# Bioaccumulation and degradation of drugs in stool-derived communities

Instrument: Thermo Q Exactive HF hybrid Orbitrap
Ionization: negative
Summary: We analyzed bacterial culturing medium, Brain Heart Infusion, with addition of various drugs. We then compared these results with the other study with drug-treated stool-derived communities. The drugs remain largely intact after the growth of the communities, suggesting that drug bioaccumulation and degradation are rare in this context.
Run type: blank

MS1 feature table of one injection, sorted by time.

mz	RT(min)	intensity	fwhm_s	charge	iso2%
218.9050	3.08	2.4e4	1	-	-
238.8912	3.08	2.3e4	1	-	-
264.8725	3.08	1.2e5	2	-	-
164.9344	3.08	4.3e4	2	-	-
232.9222	3.08	3.9e4	2	-	-
270.8290	3.08	3.3e4	1	-	-
235.0035	3.08	2.5e4	3	-	-
248.9000	3.08	2.5e4	2	-	-
98.9635	3.08	2.5e4	2	-	-
267.0099	3.08	2.3e4	5	-	-
294.8524	3.08	2.3e4	1	-	-
231.8662	3.08	2.2e4	7	-	-
157.9307	3.08	2.2e4	3	-	-
238.8698	3.08	2.2e4	10	-	-
257.8192	3.09	3.0e4	2	-	-
186.9335	3.09	2.5e4	15	-	-
248.8562	3.09	2.2e4	1	-	-
248.8468	3.09	2.1e4	1	-	-
310.8651	3.09	2.2e4	2	-	-
164.0340	3.10	2.2e4	14	-	-
136.8623	3.11	3.7e4	18	-	-
130.9829	3.11	3.6e4	8	-	-
618.6724	3.11	3.4e4	4	2	-
91.0070	3.11	2.2e4	2	-	-
175.9682	3.11	2.9e4	10	-	-
191.9317	3.12	7.1e4	11	-	-
354.8914	3.12	4.8e4	5	-	-
294.9534	3.12	3.3e4	10	-	-
316.8744	3.12	2.8e4	12	-	-
138.9061	3.12	2.7e4	7	-	-
134.8644	3.12	9.3e4	17	-	-
340.8362	3.12	7.1e4	9	1	23
394.8908	3.12	6.2e4	12	-	-
87.9244	3.12	5.8e4	9	-	-
342.8248	3.12	4.8e4	9	-	-
212.8815	3.12	3.1e4	9	-	-
406.8469	3.12	3.0e4	9	-	-
158.0453	3.12	2.4e4	6	-	-
291.0076	3.12	2.3e4	14	-	-
132.8671	3.12	1.2e5	18	-	-
226.9658	3.12	1.0e5	9	-	-
144.9426	3.12	1.0e5	12	-	-
304.9086	3.12	7.8e4	6	1	25
162.8385	3.12	7.0e4	21	-	-
349.8675	3.12	4.5e4	11	-	-
259.9189	3.12	3.4e4	13	-	-
340.8546	3.12	3.3e4	13	-	-
384.8459	3.12	3.1e4	3	-	-
238.8582	3.12	3.0e4	20	-	-
128.8773	3.12	2.8e4	12	-	-
358.8432	3.12	2.3e4	6	-	-
336.8589	3.13	2.4e5	8	1	-
386.8415	3.13	1.6e5	8	-	-
126.8802	3.13	4.0e4	13	-	-
334.8632	3.13	3.5e4	5	-	-
180.8991	3.14	1.8e5	21	-	-
339.8384	3.14	3.5e4	7	-	-
307.8560	3.14	2.5e4	11	-	-
111.0079	3.14	4.8e4	3	-	-
265.8772	3.14	3.7e4	13	-	-
136.9090	3.14	7.9e4	15	-	-
472.8338	3.14	6.5e4	11	-	-
224.9085	3.14	4.9e4	11	-	-
410.8119	3.14	3.0e4	8	-	-
256.9206	3.14	2.9e4	22	-	-
376.8126	3.14	2.3e4	6	-	-
192.9325	3.14	2.3e4	18	-	-
102.9479	3.15	2.4e5	20	-	-
113.0063	3.15	1.6e5	1	-	-
188.9327	3.15	1.5e5	18	-	-
239.9030	3.15	9.7e4	15	-	-
408.8236	3.15	7.9e4	8	-	-
335.8913	3.15	6.1e4	13	-	-
308.8640	3.15	6.0e4	11	-	-
275.8798	3.15	5.4e4	19	-	-
147.9383	3.15	3.8e4	13	-	-
147.9414	3.15	3.0e4	21	-	-
277.8767	3.15	2.4e4	15	-	-
216.8767	3.15	2.3e4	7	-	-
123.0192	3.15	2.2e4	24	-	-
482.7895	3.15	2.1e4	9	-	-
257.9134	3.15	2.1e4	8	-	-
121.0287	3.15	2.3e5	14	-	-
187.8605	3.15	1.3e5	24	-	-
103.9194	3.16	3.4e4	8	-	-
231.8708	3.16	2.6e4	18	-	-
376.8514	3.16	2.2e4	6	-	-
486.7664	3.16	2.2e4	7	-	-
182.8962	3.16	6.2e4	13	-	-
497.0537	3.16	3.1e4	2	-	-
400.8567	3.16	2.2e4	4	-	-
189.8576	3.17	8.2e4	11	-	-
160.8414	3.17	7.3e4	21	-	-
348.8594	3.17	5.9e4	9	-	-
210.8837	3.17	3.8e4	17	-	-
199.8865	3.17	3.0e4	16	-	-
68.9848	3.17	2.2e4	4	-	-
191.0690	3.17	2.1e4	10	-	-
326.9035	3.17	1.8e5	45	-	-
197.8895	3.17	9.9e4	19	-	-
112.9893	3.17	5.5e4	9	-	-
111.0079	3.17	4.9e4	3	-	-
190.8809	3.17	3.8e4	7	-	-
191.9279	3.17	3.4e4	9	-	-
387.8429	3.17	3.1e4	8	-	-
146.9053	3.17	2.6e4	20	-	-
240.8551	3.17	2.4e4	9	-	-
285.9087	3.18	1.0e5	14	-	-
404.8462	3.18	6.1e4	9	-	-
146.9708	3.18	2.7e4	8	-	-
141.0299	3.18	2.3e4	14	-	-
100.9526	3.18	2.2e4	2	-	-
146.9321	3.19	2.5e4	23	-	-
119.0243	3.19	2.5e4	31	-	-
113.0065	3.19	1.8e5	8	-	-
186.8651	3.20	2.4e4	18	-	-
153.8993	3.20	2.3e4	13	-	-
172.8674	3.22	4.6e4	18	-	-
394.8396	3.22	3.1e4	12	-	-
170.8703	3.22	6.1e4	17	-	-
265.8510	3.22	3.7e4	33	-	-
216.9281	3.22	2.7e4	13	-	-
174.9146	3.23	3.4e4	2	-	-
227.8942	3.23	3.2e4	18	-	-
217.8653	3.23	2.4e4	19	-	-
317.8304	3.23	2.4e4	7	-	-
177.0400	3.23	2.1e4	14	-	-
466.8166	3.23	5.5e4	9	-	-
325.8623	3.23	3.9e4	14	-	-
438.8561	3.23	2.7e4	10	-	-
164.8356	3.23	2.6e4	22	-	-
324.8812	3.23	2.2e4	11	-	-
126.0189	3.23	2.2e4	5	-	-
294.9149	3.24	3.1e4	10	-	-
318.8909	3.24	2.6e4	8	-	-
158.0451	3.24	2.1e4	2	-	-
235.9260	3.25	2.2e5	25	-	-
175.0005	3.25	2.3e4	2	-	-
112.9622	3.26	1.7e5	6	-	-
225.8972	3.26	6.9e4	20	-	-
248.9095	3.26	4.7e4	12	-	-
159.8862	3.26	3.1e4	14	-	-
305.0231	3.26	2.3e4	5	-	-
207.9308	3.26	1.1e5	23	-	-
178.9485	3.26	5.1e4	11	-	-
288.9365	3.26	5.0e4	11	-	-
456.8615	3.26	4.6e4	12	-	-
190.8779	3.26	2.4e4	5	-	-
310.9312	3.27	1.0e5	22	-	-
388.8741	3.27	9.9e4	15	-	-
246.8864	3.27	6.9e4	22	-	-
130.1135	3.27	3.4e4	15	-	-
208.9167	3.27	3.2e4	6	-	-
190.9320	3.27	2.9e4	8	-	-
158.9385	3.27	2.9e4	25	-	-
91.0187	3.27	9.4e4	6	-	-
229.8741	3.27	5.1e4	18	-	-
326.8525	3.27	4.1e4	7	1	-
268.8685	3.27	2.9e4	27	-	-
90.9995	3.27	2.5e4	3	-	-
450.8442	3.28	3.0e4	11	-	-
176.9600	3.28	2.9e4	9	-	-
462.8273	3.28	2.4e4	5	-	-
372.9018	3.28	6.5e4	8	-	-
166.9238	3.28	2.2e4	14	-	-
304.9147	3.29	1.4e5	8	-	-
90.9864	3.29	9.5e4	12	-	-
342.9595	3.29	4.0e4	14	-	-
111.0080	3.29	6.2e4	5	-	-
440.8883	3.29	2.8e4	10	-	-
378.8456	3.30	2.4e4	13	-	-
374.8969	3.30	4.2e4	15	-	-
378.9184	3.30	3.3e4	15	-	-
192.8997	3.30	2.5e4	17	-	-
321.9045	3.30	2.4e4	4	-	-
175.9589	3.31	7.6e4	13	-	-
164.9266	3.31	7.3e4	19	-	-
316.8970	3.31	2.5e4	14	-	-
149.0238	3.31	2.2e4	14	-	-
337.8767	3.31	3.0e4	14	-	-
119.0341	3.32	1.9e5	4	-	-
274.9724	3.32	7.6e4	15	-	-
322.8869	3.32	5.6e4	11	-	-
145.9302	3.32	2.7e4	33	-	-
185.0815	3.32	2.2e4	4	-	-
226.9273	3.33	8.2e4	13	-	-
111.0079	3.33	5.8e4	2	-	-
259.9337	3.33	4.2e4	19	-	-
314.8739	3.33	3.3e4	13	-	-
197.9020	3.33	2.3e4	24	-	-
228.9600	3.33	2.2e4	7	-	-
143.0707	3.33	2.1e4	16	-	-
280.9384	3.33	3.2e4	14	-	-
241.8988	3.34	2.5e4	17	-	-
232.9146	3.34	2.5e4	15	-	-
174.9140	3.34	3.3e4	10	-	-
152.9778	3.35	1.0e5	12	-	-
178.9773	3.35	8.8e4	13	-	-
170.8327	3.35	8.8e4	12	-	-
168.8356	3.35	5.0e4	13	-	-
